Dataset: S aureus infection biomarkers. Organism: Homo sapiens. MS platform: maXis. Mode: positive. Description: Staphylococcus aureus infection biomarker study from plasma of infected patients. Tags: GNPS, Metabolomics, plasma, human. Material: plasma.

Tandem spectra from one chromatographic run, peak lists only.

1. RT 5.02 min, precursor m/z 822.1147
• [310.165, 8]
• [244.095, 13]
• [235.107, 37]
• [227.101, 9]
• [227.063, 10]
• [208.112, 14]
• [207.110, 100]
• [186.081, 7]
• [173.091, 12]
• [136.076, 13]
• [130.060, 11]
• [129.099, 20]
• [120.079, 48]
• [110.070, 10]

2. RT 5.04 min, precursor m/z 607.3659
• [607.367, 100]
• [548.348, 5]
• [547.349, 10]
• [415.320, 7]
• [397.301, 8]
• [260.081, 6]
• [187.101, 6]
• [184.073, 14]

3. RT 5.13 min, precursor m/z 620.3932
• [558.015, 26]
• [541.004, 12]
• [540.006, 100]
• [477.989, 34]
• [475.994, 22]
• [457.981, 6]
• [455.984, 20]
• [444.367, 5]
• [415.970, 15]
• [413.973, 13]
• [393.970, 21]
• [351.958, 8]
• [331.954, 12]
• [289.944, 7]

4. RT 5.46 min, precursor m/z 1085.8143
• [440.206, 28]
• [416.219, 14]
• [289.157, 14]
• [288.155, 100]
• [283.144, 12]
• [270.142, 16]
• [234.122, 10]
• [223.108, 10]
• [216.097, 12]
• [169.096, 23]
• [141.100, 13]
• [136.073, 57]
• [129.101, 20]
• [120.079, 45]

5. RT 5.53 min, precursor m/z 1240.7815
• [440.214, 20]
• [422.201, 7]
• [416.215, 10]
• [400.218, 6]
• [289.159, 15]
• [288.154, 100]
• [270.144, 12]
• [229.119, 6]
• [169.096, 25]
• [141.101, 10]
• [136.073, 14]
• [129.101, 8]
• [120.080, 13]
• [101.068, 6]

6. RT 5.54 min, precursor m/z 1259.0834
• [702.343, 7]
• [440.215, 17]
• [417.218, 21]
• [416.213, 100]
• [398.199, 12]
• [319.162, 6]
• [288.153, 14]
• [270.144, 16]
• [248.123, 40]
• [169.096, 11]
• [147.076, 17]
• [136.074, 13]
• [129.100, 12]
• [120.078, 11]

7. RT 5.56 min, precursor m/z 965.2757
• [440.212, 44]
• [416.211, 16]
• [379.155, 15]
• [289.161, 19]
• [288.156, 100]
• [270.144, 34]
• [251.101, 18]
• [216.097, 44]
• [201.121, 26]
• [169.096, 25]
• [141.102, 28]
• [136.074, 85]
• [129.100, 25]
• [120.079, 99]

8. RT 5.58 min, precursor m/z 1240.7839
• [440.215, 20]
• [416.214, 21]
• [400.218, 7]
• [289.159, 16]
• [288.154, 100]
• [270.144, 18]
• [248.122, 7]
• [216.098, 9]
• [191.103, 7]
• [169.095, 31]
• [141.098, 11]
• [136.073, 19]
• [129.102, 8]
• [120.078, 23]

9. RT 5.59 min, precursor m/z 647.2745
• [647.272, 17]
• [443.177, 7]
• [441.173, 7]
• [413.175, 8]
• [327.132, 11]
• [301.152, 8]
• [301.113, 6]
• [300.143, 15]
• [299.136, 100]
• [286.132, 8]
• [283.101, 7]
• [255.113, 8]
• [205.096, 7]
• [190.090, 8]

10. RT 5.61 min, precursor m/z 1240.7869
• [440.212, 25]
• [416.212, 21]
• [398.202, 12]
• [311.139, 9]
• [289.155, 14]
• [288.155, 100]
• [287.133, 8]
• [270.145, 18]
• [248.120, 7]
• [169.095, 26]
• [141.101, 12]
• [136.074, 18]
• [129.102, 9]
• [120.078, 16]

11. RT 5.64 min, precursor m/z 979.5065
• [440.212, 30]
• [417.211, 20]
• [416.215, 100]
• [398.209, 17]
• [283.144, 17]
• [270.145, 16]
• [248.124, 57]
• [216.099, 25]
• [201.124, 21]
• [173.127, 20]
• [147.075, 38]
• [141.101, 18]
• [136.073, 54]
• [120.081, 61]

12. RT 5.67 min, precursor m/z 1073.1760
• [440.216, 29]
• [311.172, 8]
• [297.153, 9]
• [288.149, 13]
• [269.125, 11]
• [230.113, 8]
• [216.095, 12]
• [201.124, 16]
• [188.108, 14]
• [187.106, 100]
• [137.079, 9]
• [136.076, 34]
• [129.100, 17]
• [120.078, 38]

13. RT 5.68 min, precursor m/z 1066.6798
• [440.208, 19]
• [400.222, 17]
• [289.159, 19]
• [288.154, 100]
• [270.145, 28]
• [269.122, 15]
• [229.116, 15]
• [201.118, 19]
• [187.106, 17]
• [169.096, 31]
• [141.100, 24]
• [136.075, 58]
• [129.100, 20]
• [120.080, 44]

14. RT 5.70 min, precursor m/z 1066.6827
• [398.169, 18]
• [311.168, 16]
• [289.152, 23]
• [288.155, 100]
• [287.135, 16]
• [270.146, 26]
• [216.093, 17]
• [187.104, 18]
• [169.097, 19]
• [141.103, 16]
• [136.074, 53]
• [129.101, 24]
• [120.077, 30]
• [101.068, 25]

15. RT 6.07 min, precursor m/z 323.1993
• [209.124, 7]
• [193.094, 5]
• [184.074, 5]
• [163.073, 8]
• [145.098, 8]
• [132.086, 12]
• [131.083, 100]
• [130.075, 8]
• [117.065, 15]
• [116.061, 10]
• [115.054, 5]
• [107.053, 7]
• [105.070, 13]
• [91.055, 5]

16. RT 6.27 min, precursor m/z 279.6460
• [240.101, 15]
• [216.976, 38]
• [198.967, 19]
• [190.962, 35]
• [184.072, 100]
• [180.955, 12]
• [172.954, 13]
• [166.061, 13]
• [162.945, 28]
• [136.931, 21]
• [131.001, 15]
• [124.997, 59]
• [104.106, 15]
• [98.982, 22]

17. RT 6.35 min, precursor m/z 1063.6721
• [1063.673, 23]
• [546.344, 5]
• [545.342, 26]
• [544.339, 94]
• [542.321, 5]
• [526.328, 5]
• [522.345, 4]
• [521.342, 26]
• [520.339, 100]
• [502.328, 5]
• [184.072, 41]
• [104.105, 20]

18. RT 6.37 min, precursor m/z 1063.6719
• [1063.671, 14]
• [546.344, 5]
• [545.342, 28]
• [544.339, 97]
• [543.323, 8]
• [542.320, 25]
• [526.329, 5]
• [522.343, 5]
• [521.342, 25]
• [520.339, 100]
• [502.328, 5]
• [483.248, 11]
• [184.072, 54]
• [104.105, 29]

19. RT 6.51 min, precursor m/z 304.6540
• [228.976, 17]
• [216.976, 28]
• [210.964, 11]
• [198.967, 14]
• [192.953, 9]
• [190.960, 25]
• [184.072, 100]
• [180.956, 12]
• [172.950, 21]
• [162.941, 10]
• [154.939, 22]
• [124.999, 24]
• [112.991, 14]
• [104.106, 23]

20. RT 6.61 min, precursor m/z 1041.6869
• [1041.691, 15]
• [548.362, 6]
• [547.357, 25]
• [546.354, 82]
• [544.337, 12]
• [522.353, 8]
• [519.327, 7]
• [518.320, 15]
• [497.342, 22]
• [496.338, 100]
• [478.328, 7]
• [459.247, 9]
• [184.072, 69]
• [104.106, 31]

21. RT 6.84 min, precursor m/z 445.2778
• [241.069, 12]
• [223.058, 51]
• [221.043, 16]
• [213.074, 13]
• [197.079, 15]
• [195.064, 100]
• [193.047, 16]
• [169.083, 12]
• [169.048, 36]
• [167.069, 46]
• [151.073, 30]
• [149.059, 29]
• [141.053, 16]
• [123.079, 15]

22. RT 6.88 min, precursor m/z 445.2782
• [239.054, 12]
• [223.058, 25]
• [222.049, 14]
• [221.042, 98]
• [213.075, 14]
• [195.063, 41]
• [193.048, 11]
• [180.036, 16]
• [179.033, 100]
• [169.049, 9]
• [167.068, 16]
• [151.073, 31]
• [151.038, 28]
• [149.056, 15]

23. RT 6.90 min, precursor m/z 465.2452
• [465.245, 100]
• [409.180, 18]
• [391.167, 4]
• [367.195, 9]
• [339.231, 5]
• [337.208, 7]
• [310.305, 6]
• [292.296, 5]
• [223.052, 6]
• [220.137, 5]
• [197.081, 8]
• [195.061, 12]
• [184.073, 9]
• [177.048, 4]

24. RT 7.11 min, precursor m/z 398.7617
• [349.225, 11]
• [339.219, 72]
• [338.211, 15]
• [337.205, 100]
• [335.195, 11]
• [331.217, 22]
• [321.216, 19]
• [320.193, 11]
• [319.194, 34]
• [313.204, 12]
• [184.072, 36]
• [181.021, 14]
• [163.016, 46]
• [124.999, 24]

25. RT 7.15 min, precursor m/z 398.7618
• [357.219, 10]
• [355.223, 13]
• [340.214, 21]
• [339.220, 48]
• [338.209, 19]
• [337.202, 100]
• [331.219, 35]
• [319.194, 60]
• [313.205, 19]
• [216.976, 15]
• [184.072, 55]
• [163.014, 56]
• [124.998, 26]
• [95.081, 11]

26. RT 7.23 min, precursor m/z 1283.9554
• [1283.953, 11]
• [1281.940, 7]
• [761.591, 9]
• [760.587, 22]
• [759.575, 11]
• [758.573, 23]
• [525.376, 14]
• [524.372, 48]
• [185.076, 5]
• [184.073, 100]
• [104.106, 5]

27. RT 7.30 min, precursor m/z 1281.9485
• [1281.942, 5]
• [761.589, 3]
• [760.587, 13]
• [759.579, 6]
• [758.573, 18]
• [525.376, 8]
• [524.373, 39]
• [185.076, 5]
• [184.073, 100]
• [104.106, 6]

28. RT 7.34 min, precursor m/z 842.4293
• [842.427, 5]
• [782.569, 4]
• [325.077, 8]
• [323.095, 7]
• [301.062, 14]
• [300.064, 27]
• [299.063, 100]
• [282.055, 6]
• [281.048, 16]
• [191.074, 5]
• [184.074, 47]
• [177.110, 5]
• [133.087, 10]
• [89.061, 6]

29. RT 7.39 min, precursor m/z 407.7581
• [354.196, 10]
• [334.171, 11]
• [264.265, 30]
• [240.102, 10]
• [212.028, 11]
• [205.027, 11]
• [189.003, 23]
• [186.015, 10]
• [184.073, 100]
• [181.030, 18]
• [163.016, 42]
• [157.018, 14]
• [155.008, 11]
• [125.000, 32]

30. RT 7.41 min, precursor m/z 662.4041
• [662.402, 37]
• [615.440, 13]
• [614.436, 30]
• [420.356, 6]
• [295.097, 5]
• [269.074, 21]
• [247.119, 12]
• [222.112, 19]
• [221.108, 100]
• [184.073, 43]
• [147.104, 6]
• [143.102, 6]
• [133.087, 5]
• [101.058, 4]

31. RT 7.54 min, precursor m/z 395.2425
• [395.242, 100]
• [393.266, 4]
• [337.212, 4]
• [304.196, 4]
• [303.183, 6]
• [262.251, 3]
• [194.131, 3]
• [184.070, 11]
• [169.049, 3]
• [155.015, 5]
• [140.989, 3]
• [105.071, 3]
• [98.984, 6]
• [98.954, 3]

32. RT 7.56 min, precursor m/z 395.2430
• [395.241, 100]
• [393.224, 10]
• [339.175, 8]
• [337.208, 10]
• [319.192, 9]
• [303.187, 30]
• [285.170, 13]
• [264.267, 6]
• [184.074, 20]
• [175.153, 7]
• [161.127, 9]
• [155.085, 6]
• [149.128, 7]
• [93.071, 8]

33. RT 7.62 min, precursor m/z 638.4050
• [638.402, 34]
• [592.441, 3]
• [591.439, 13]
• [590.436, 34]
• [396.349, 7]
• [295.092, 4]
• [269.075, 27]
• [248.128, 4]
• [247.124, 19]
• [222.111, 17]
• [221.108, 100]
• [184.075, 7]

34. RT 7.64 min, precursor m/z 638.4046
• [638.400, 28]
• [592.452, 3]
• [591.443, 10]
• [590.435, 27]
• [396.349, 3]
• [295.091, 4]
• [270.077, 5]
• [269.076, 22]
• [248.130, 4]
• [247.126, 15]
• [222.112, 21]
• [221.109, 100]
• [184.073, 5]

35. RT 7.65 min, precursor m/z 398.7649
• [339.220, 53]
• [338.213, 12]
• [337.206, 100]
• [331.218, 18]
• [321.213, 11]
• [319.196, 35]
• [313.201, 28]
• [216.978, 10]
• [184.074, 64]
• [181.028, 19]
• [166.065, 9]
• [163.015, 23]
• [124.997, 20]
• [110.978, 10]

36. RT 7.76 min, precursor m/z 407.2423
• [407.241, 100]
• [335.169, 4]
• [265.267, 6]
• [264.273, 7]
• [256.002, 3]
• [205.029, 6]
• [189.004, 5]
• [184.075, 18]
• [174.989, 4]
• [172.972, 3]
• [167.038, 4]
• [163.019, 6]
• [124.999, 5]
• [109.104, 4]

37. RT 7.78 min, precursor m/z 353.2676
• [353.270, 17]
• [332.218, 5]
• [331.219, 22]
• [314.212, 15]
• [313.213, 7]
• [295.201, 5]
• [265.274, 15]
• [264.270, 59]
• [223.049, 12]
• [185.078, 5]
• [184.074, 100]
• [149.009, 8]
• [125.000, 31]
• [86.091, 5]

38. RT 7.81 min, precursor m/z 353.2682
• [353.270, 3]
• [332.221, 4]
• [331.217, 5]
• [265.271, 10]
• [264.268, 72]
• [185.080, 9]
• [184.074, 100]
• [167.020, 5]
• [124.999, 17]
• [96.080, 4]
• [86.097, 6]

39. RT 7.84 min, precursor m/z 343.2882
• [284.263, 5]
• [265.273, 15]
• [264.270, 78]
• [185.076, 13]
• [184.073, 100]
• [124.999, 15]
• [98.983, 8]
• [86.098, 6]

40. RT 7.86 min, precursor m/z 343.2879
• [265.272, 11]
• [264.271, 50]
• [185.068, 4]
• [184.075, 100]
• [184.036, 5]
• [124.999, 20]
• [98.982, 8]
• [95.086, 4]
• [86.094, 7]

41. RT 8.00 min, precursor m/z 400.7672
• [339.224, 6]
• [337.205, 6]
• [331.217, 3]
• [264.268, 10]
• [258.005, 6]
• [197.083, 8]
• [184.073, 100]
• [169.084, 14]
• [151.077, 11]
• [124.999, 11]
• [123.080, 14]
• [86.094, 3]

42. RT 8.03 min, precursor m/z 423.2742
• [423.276, 100]
• [367.202, 8]
• [225.044, 11]
• [205.043, 9]
• [191.000, 9]
• [189.006, 13]
• [185.011, 14]
• [184.073, 71]
• [163.015, 21]
• [162.975, 8]
• [142.995, 11]
• [132.999, 7]
• [125.000, 10]
• [86.095, 9]

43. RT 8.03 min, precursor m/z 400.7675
• [339.224, 5]
• [337.210, 9]
• [274.003, 5]
• [264.266, 6]
• [197.080, 19]
• [185.080, 6]
• [184.074, 100]
• [169.087, 15]
• [151.075, 14]
• [141.090, 4]
• [124.998, 9]
• [123.080, 8]
• [102.092, 5]
• [86.098, 4]

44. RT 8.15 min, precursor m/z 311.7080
• [280.096, 8]
• [279.097, 31]
• [255.078, 7]
• [254.086, 10]
• [253.081, 100]
• [253.030, 3]
• [247.121, 19]
• [222.113, 10]
• [221.108, 49]
• [212.032, 3]
• [211.039, 10]
• [210.038, 31]
• [209.025, 3]
• [158.116, 4]

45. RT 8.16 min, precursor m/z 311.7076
• [280.094, 5]
• [279.096, 25]
• [255.080, 6]
• [254.087, 19]
• [253.081, 100]
• [247.123, 18]
• [222.110, 15]
• [221.109, 57]
• [219.087, 8]
• [211.039, 10]
• [210.038, 44]
• [209.045, 5]
• [158.120, 3]

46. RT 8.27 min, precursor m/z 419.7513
• [229.032, 11]
• [211.027, 21]
• [199.009, 11]
• [191.000, 15]
• [185.011, 18]
• [184.074, 100]
• [181.029, 12]
• [174.990, 12]
• [170.993, 11]
• [163.017, 69]
• [157.017, 12]
• [155.009, 13]
• [125.000, 27]
• [102.090, 11]

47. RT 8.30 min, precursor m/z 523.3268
• [523.328, 100]
• [521.314, 3]
• [468.267, 1]
• [467.265, 4]
• [467.207, 1]
• [393.192, 1]
• [252.127, 1]
• [225.061, 1]
• [197.072, 1]
• [185.074, 1]
• [184.073, 14]
• [111.041, 1]
• [104.104, 1]
• [86.096, 1]

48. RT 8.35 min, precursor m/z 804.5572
• [804.559, 63]
• [747.494, 10]
• [746.489, 27]
• [745.484, 57]
• [623.501, 14]
• [622.494, 41]
• [621.490, 100]
• [600.513, 7]
• [599.508, 17]
• [489.241, 5]
• [313.275, 10]
• [184.074, 40]
• [146.981, 64]
• [86.095, 4]

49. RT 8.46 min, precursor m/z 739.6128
• [382.303, 15]
• [381.300, 60]
• [341.305, 4]
• [185.078, 8]
• [184.073, 100]

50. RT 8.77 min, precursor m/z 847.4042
• [847.407, 28]
• [191.077, 4]
• [185.075, 5]
• [184.074, 100]
• [147.048, 4]

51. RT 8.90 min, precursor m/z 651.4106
• [651.412, 100]
• [649.394, 9]
• [597.353, 2]
• [596.354, 3]
• [595.344, 7]
• [264.271, 3]
• [253.083, 1]
• [253.028, 2]
• [202.065, 2]
• [185.077, 4]
• [184.073, 17]
• [175.025, 2]

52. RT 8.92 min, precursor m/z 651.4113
• [651.410, 100]
• [649.393, 15]
• [649.353, 6]
• [595.357, 10]
• [253.077, 10]
• [186.083, 5]
• [185.079, 14]
• [184.072, 38]
• [161.009, 4]
• [147.043, 5]

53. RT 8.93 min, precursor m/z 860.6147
• [519.502, 12]
• [518.496, 32]
• [500.493, 6]
• [284.001, 6]
• [280.265, 11]
• [264.267, 8]
• [263.256, 18]
• [262.253, 84]
• [250.256, 9]
• [191.072, 9]
• [185.078, 6]
• [184.073, 100]
• [147.047, 12]
• [133.085, 5]

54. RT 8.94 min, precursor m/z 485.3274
• [485.325, 100]
• [341.176, 6]
• [250.254, 7]

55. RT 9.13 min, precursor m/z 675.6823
• [339.344, 13]
• [338.342, 54]
• [322.317, 4]
• [321.317, 18]
• [303.304, 13]
• [185.076, 7]
• [184.073, 100]
• [163.147, 4]
• [149.131, 4]
• [142.121, 4]
• [135.115, 4]
• [114.091, 4]
• [111.117, 4]
• [97.100, 4]

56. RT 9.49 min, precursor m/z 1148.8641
• [782.569, 5]
• [781.570, 12]
• [780.552, 36]
• [760.578, 4]
• [759.577, 13]
• [758.573, 16]
• [722.480, 4]
• [721.483, 9]
• [598.497, 4]
• [597.482, 7]
• [185.076, 7]
• [184.073, 100]
• [147.047, 9]
• [146.981, 9]

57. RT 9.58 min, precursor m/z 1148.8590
• [782.570, 5]
• [781.562, 12]
• [780.563, 28]
• [760.592, 4]
• [759.585, 10]
• [758.579, 21]
• [722.491, 5]
• [721.488, 9]
• [597.491, 5]
• [575.496, 4]
• [185.076, 7]
• [184.073, 100]
• [147.050, 6]
• [146.983, 12]

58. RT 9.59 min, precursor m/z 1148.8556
• [782.568, 6]
• [781.562, 15]
• [780.556, 26]
• [759.578, 13]
• [758.577, 17]
• [722.487, 5]
• [721.487, 13]
• [597.492, 10]
• [185.079, 7]
• [184.074, 100]
• [147.046, 5]
• [146.980, 9]

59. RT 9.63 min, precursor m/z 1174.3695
• [832.574, 6]
• [782.562, 6]
• [781.561, 12]
• [780.558, 24]
• [759.581, 8]
• [758.578, 10]
• [721.483, 11]
• [597.479, 7]
• [235.096, 4]
• [191.075, 4]
• [184.073, 100]
• [147.048, 10]
• [146.982, 7]
• [145.068, 6]

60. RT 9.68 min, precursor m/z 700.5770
• [521.506, 4]
• [520.513, 9]
• [283.281, 3]
• [282.281, 12]
• [265.272, 20]
• [264.269, 100]
• [252.266, 14]
• [184.072, 70]

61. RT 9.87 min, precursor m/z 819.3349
• [819.339, 29]
• [816.583, 3]
• [185.074, 5]
• [184.073, 100]
• [147.046, 4]

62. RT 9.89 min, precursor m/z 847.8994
• [847.901, 38]
• [780.552, 11]
• [331.177, 8]
• [299.062, 14]
• [225.042, 8]
• [207.035, 8]
• [195.049, 11]
• [191.070, 16]
• [189.097, 13]
• [184.073, 100]
• [177.115, 10]
• [147.045, 47]
• [145.068, 16]
• [133.084, 18]

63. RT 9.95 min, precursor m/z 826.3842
• [826.383, 20]
• [525.297, 6]
• [481.265, 6]
• [299.061, 8]
• [283.179, 7]
• [225.045, 7]
• [191.077, 7]
• [189.087, 6]
• [184.072, 100]
• [166.089, 6]
• [147.048, 29]
• [145.065, 6]
• [133.085, 9]
• [89.059, 8]

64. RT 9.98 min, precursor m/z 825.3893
• [825.389, 8]
• [525.289, 6]
• [419.232, 7]
• [300.060, 4]
• [283.178, 4]
• [225.047, 5]
• [221.142, 6]
• [191.074, 11]
• [185.077, 5]
• [184.073, 100]
• [177.111, 8]
• [147.047, 11]
• [145.068, 12]
• [133.082, 7]

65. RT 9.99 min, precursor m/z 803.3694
• [803.362, 4]
• [801.617, 4]
• [800.577, 4]
• [747.498, 4]
• [746.489, 4]
• [623.492, 5]
• [622.488, 5]
• [621.484, 7]
• [189.090, 4]
• [185.071, 7]
• [184.072, 100]
• [177.108, 5]
• [147.045, 13]
• [146.981, 11]

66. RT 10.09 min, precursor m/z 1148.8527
• [782.561, 5]
• [781.558, 12]
• [780.555, 32]
• [760.571, 5]
• [759.581, 7]
• [758.572, 17]
• [722.485, 5]
• [721.486, 9]
• [598.497, 4]
• [597.483, 9]
• [186.076, 4]
• [185.076, 12]
• [184.072, 100]
• [146.981, 13]

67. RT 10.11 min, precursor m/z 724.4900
• [298.122, 6]
• [297.123, 24]
• [296.121, 100]
• [165.091, 14]

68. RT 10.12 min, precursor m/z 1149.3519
• [782.571, 8]
• [781.563, 13]
• [780.554, 30]
• [760.583, 4]
• [759.566, 6]
• [758.572, 22]
• [722.505, 6]
• [721.491, 6]
• [598.493, 5]
• [597.485, 7]
• [185.081, 7]
• [184.074, 100]
• [146.982, 11]
• [124.997, 4]

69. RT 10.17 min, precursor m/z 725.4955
• [298.121, 3]
• [297.125, 18]
• [296.121, 100]
• [264.269, 4]
• [253.078, 4]
• [184.071, 5]
• [165.091, 19]

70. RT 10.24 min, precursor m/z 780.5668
• [780.560, 12]
• [722.491, 9]
• [721.490, 14]
• [598.494, 9]
• [597.492, 17]
• [575.504, 4]
• [465.242, 4]
• [185.080, 4]
• [184.073, 100]
• [146.982, 27]
• [86.096, 3]

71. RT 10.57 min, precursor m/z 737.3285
• [737.324, 12]
• [735.588, 5]
• [575.488, 5]
• [331.183, 6]
• [185.072, 14]
• [184.075, 100]
• [184.030, 8]
• [164.001, 6]

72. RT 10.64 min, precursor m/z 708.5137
• [664.463, 31]
• [663.458, 32]
• [639.497, 8]
• [609.401, 9]
• [608.390, 44]
• [607.386, 74]
• [553.341, 11]
• [552.339, 43]
• [551.331, 100]
• [551.243, 10]
• [496.270, 43]
• [495.265, 87]
• [439.209, 15]
• [184.072, 15]

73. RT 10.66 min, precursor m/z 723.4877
• [686.443, 23]
• [685.439, 100]
• [685.302, 5]
• [664.472, 10]
• [663.456, 28]
• [608.397, 13]
• [607.393, 36]
• [553.338, 4]
• [552.331, 18]
• [551.330, 58]
• [497.275, 4]
• [496.266, 11]
• [495.266, 42]
• [439.203, 10]

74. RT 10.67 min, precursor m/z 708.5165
• [664.460, 28]
• [663.454, 44]
• [609.395, 8]
• [608.404, 42]
• [607.394, 95]
• [552.332, 41]
• [551.331, 100]
• [497.272, 7]
• [496.270, 31]
• [495.267, 92]
• [495.197, 5]
• [440.201, 5]
• [439.209, 20]
• [184.069, 7]

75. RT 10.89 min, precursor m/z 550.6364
• [550.633, 100]
• [547.365, 4]
• [299.332, 4]
• [298.350, 8]

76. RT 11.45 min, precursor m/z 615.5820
• [615.580, 100]
• [615.529, 21]

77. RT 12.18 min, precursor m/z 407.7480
• [335.165, 35]
• [203.020, 19]
• [191.001, 30]
• [189.005, 60]
• [185.010, 29]
• [184.072, 100]
• [181.026, 30]
• [174.989, 37]
• [170.994, 21]
• [163.014, 96]
• [157.015, 19]
• [140.983, 19]
• [130.999, 18]
• [124.998, 48]

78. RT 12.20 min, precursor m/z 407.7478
• [335.165, 55]
• [334.164, 20]
• [333.149, 29]
• [191.001, 23]
• [189.004, 55]
• [185.010, 34]
• [184.072, 94]
• [181.026, 25]
• [174.988, 38]
• [170.994, 21]
• [163.014, 100]
• [140.984, 20]
• [124.998, 65]
• [86.094, 26]

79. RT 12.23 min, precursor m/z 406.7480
• [336.168, 18]
• [335.166, 94]
• [334.167, 21]
• [333.151, 44]
• [331.134, 17]
• [189.004, 39]
• [185.011, 15]
• [184.072, 81]
• [181.023, 21]
• [174.988, 25]
• [170.993, 15]
• [163.014, 100]
• [124.999, 56]
• [86.094, 24]

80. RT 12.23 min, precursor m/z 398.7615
• [355.215, 5]
• [339.216, 9]
• [338.207, 19]
• [337.203, 100]
• [331.216, 11]
• [320.197, 7]
• [319.193, 43]
• [313.203, 9]
• [216.978, 4]
• [184.073, 13]
• [181.025, 5]
• [163.015, 24]
• [124.998, 10]
• [86.094, 4]

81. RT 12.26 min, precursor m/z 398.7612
• [355.215, 5]
• [339.216, 8]
• [338.206, 17]
• [337.204, 100]
• [331.214, 12]
• [320.197, 6]
• [319.194, 35]
• [313.204, 10]
• [216.976, 4]
• [184.072, 11]
• [181.024, 4]
• [163.014, 17]
• [124.997, 9]
• [86.095, 4]

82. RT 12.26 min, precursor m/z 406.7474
• [351.162, 15]
• [336.169, 20]
• [335.164, 100]
• [334.162, 14]
• [333.148, 46]
• [331.136, 16]
• [283.116, 12]
• [256.002, 13]
• [255.065, 13]
• [189.002, 10]
• [184.071, 48]
• [181.025, 20]
• [163.014, 70]
• [124.998, 33]

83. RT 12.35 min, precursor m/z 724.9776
• [724.974, 9]
• [713.961, 10]
• [711.966, 31]
• [704.967, 10]
• [703.961, 50]
• [702.963, 18]
• [701.964, 100]
• [685.934, 9]
• [684.958, 6]
• [683.955, 37]
• [681.954, 26]
• [637.953, 7]
• [602.020, 8]
• [582.020, 16]

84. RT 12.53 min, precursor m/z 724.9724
• [713.938, 13]
• [712.952, 9]
• [711.955, 19]
• [704.958, 9]
• [703.957, 38]
• [702.953, 15]
• [701.953, 100]
• [701.861, 6]
• [685.939, 10]
• [684.962, 7]
• [683.936, 22]
• [681.951, 15]
• [602.017, 7]
• [582.015, 11]
